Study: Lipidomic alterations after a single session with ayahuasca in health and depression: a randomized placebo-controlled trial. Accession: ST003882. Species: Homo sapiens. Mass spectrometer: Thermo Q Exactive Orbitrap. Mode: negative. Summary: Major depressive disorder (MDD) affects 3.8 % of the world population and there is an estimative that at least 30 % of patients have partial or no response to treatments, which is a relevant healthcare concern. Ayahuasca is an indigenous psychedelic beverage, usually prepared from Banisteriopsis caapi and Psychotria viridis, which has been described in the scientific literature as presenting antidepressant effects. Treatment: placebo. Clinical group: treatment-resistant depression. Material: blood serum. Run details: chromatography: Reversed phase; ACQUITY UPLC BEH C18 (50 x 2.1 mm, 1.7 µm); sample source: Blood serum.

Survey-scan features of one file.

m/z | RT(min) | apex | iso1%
342.9490 | 13.38 | 2.7e5 | -
205.9619 | 13.38 | 2.4e5 | -
418.9688 | 13.38 | 2.3e5 | -
434.9805 | 13.38 | 2.2e5 | -
366.0336 | 13.39 | 4.3e5 | -
492.9608 | 13.39 | 4.0e5 | -
818.5911 | 13.39 | 3.5e5 | -
519.0316 | 13.39 | 3.3e5 | -
416.9741 | 13.39 | 3.1e5 | -
351.0161 | 13.39 | 3.0e5 | -
215.1289 | 13.39 | 1.6e5 | -
336.9669 | 13.40 | 3.8e5 | -
688.9886 | 13.40 | 3.7e5 | -
498.9667 | 13.40 | 3.3e5 | -
462.9687 | 13.40 | 3.0e5 | -
385.0021 | 13.40 | 3.0e5 | -
270.9750 | 13.40 | 2.4e5 | -
140.9726 | 13.40 | 2.1e5 | -
412.9504 | 13.40 | 2.0e5 | -
256.9459 | 13.40 | 2.0e5 | -
465.0169 | 13.40 | 1.8e5 | -
452.9399 | 13.40 | 1.7e5 | -
434.9481 | 13.42 | 3.8e5 | -
427.0020 | 13.42 | 3.8e5 | -
509.0050 | 13.42 | 3.8e5 | -
188.9718 | 13.42 | 3.4e5 | -
189.9795 | 13.42 | 3.2e5 | -
832.9121 | 13.42 | 3.0e5 | -
367.0289 | 13.42 | 2.9e5 | -
617.9591 | 13.42 | 2.7e5 | -
183.0331 | 13.42 | 2.6e5 | -
386.9826 | 13.42 | 2.4e5 | -
352.9780 | 13.42 | 2.2e5 | -
173.9575 | 13.42 | 2.1e5 | -
330.9471 | 13.42 | 1.9e5 | -
271.2284 | 13.42 | 1.8e5 | -
692.9990 | 13.42 | 1.7e5 | -
443.9934 | 13.42 | 1.7e5 | -
157.0355 | 13.43 | 3.2e5 | -
189.0073 | 13.43 | 3.0e5 | -
657.9574 | 13.43 | 2.7e5 | -
584.9916 | 13.43 | 2.2e5 | -
591.0081 | 13.43 | 2.1e5 | -
361.9797 | 13.43 | 2.1e5 | -
764.9756 | 13.43 | 2.0e5 | -
662.9745 | 13.43 | 1.5e5 | -
500.9404 | 13.43 | 1.4e5 | -
552.9705 | 13.44 | 3.7e5 | -
785.0069 | 13.44 | 2.9e5 | -
367.9966 | 13.44 | 2.9e5 | -
206.9804 | 13.44 | 2.8e5 | -
516.9517 | 13.44 | 2.3e5 | -
172.1424 | 13.44 | 2.3e5 | -
658.9512 | 13.44 | 2.2e5 | -
362.0157 | 13.44 | 2.0e5 | -
748.9195 | 13.45 | 4.0e5 | -
754.9368 | 13.45 | 3.9e5 | -
618.9771 | 13.45 | 3.7e5 | -
610.9950 | 13.45 | 3.3e5 | -
361.9896 | 13.45 | 3.0e5 | -
216.9847 | 13.45 | 2.7e5 | -
379.9886 | 13.45 | 2.2e5 | -
606.0270 | 13.45 | 2.0e5 | -
738.9600 | 13.47 | 3.8e5 | -
204.0264 | 13.47 | 3.5e5 | -
576.9472 | 13.47 | 3.5e5 | -
363.0076 | 13.47 | 3.4e5 | -
732.9453 | 13.47 | 3.2e5 | -
188.0104 | 13.47 | 2.4e5 | -
570.9273 | 13.47 | 1.9e5 | -
734.9336 | 13.47 | 1.7e5 | -
101.0608 | 13.47 | 1.3e5 | -
830.9218 | 13.48 | 3.1e5 | -
502.9884 | 13.48 | 2.9e5 | -
156.0014 | 13.48 | 1.9e5 | -
219.9991 | 13.49 | 3.7e5 | -
814.9438 | 13.49 | 3.1e5 | -
583.0296 | 13.49 | 3.0e5 | -
276.9315 | 13.49 | 2.6e5 | -
630.9580 | 13.49 | 2.4e5 | -
346.0009 | 13.49 | 2.0e5 | -
836.9402 | 13.49 | 1.9e5 | -
542.9917 | 13.50 | 3.5e5 | -
382.9819 | 13.50 | 2.1e5 | -
508.2402 | 13.52 | 4.1e5 | -
419.2285 | 13.52 | 3.6e5 | -
353.1369 | 13.52 | 3.6e5 | -
478.2290 | 13.52 | 3.4e5 | -
373.1868 | 13.52 | 3.3e5 | -
185.0278 | 13.52 | 3.3e5 | -
209.9689 | 13.52 | 3.2e5 | -
365.1374 | 13.52 | 3.1e5 | -
425.0404 | 13.52 | 2.7e5 | -
409.1633 | 13.52 | 2.6e5 | -
139.0070 | 13.52 | 2.6e5 | -
763.0129 | 13.52 | 2.6e5 | -
552.2664 | 13.52 | 2.5e5 | -
489.2704 | 13.52 | 2.5e5 | -
403.1972 | 13.52 | 2.5e5 | -
375.2025 | 13.52 | 2.4e5 | -
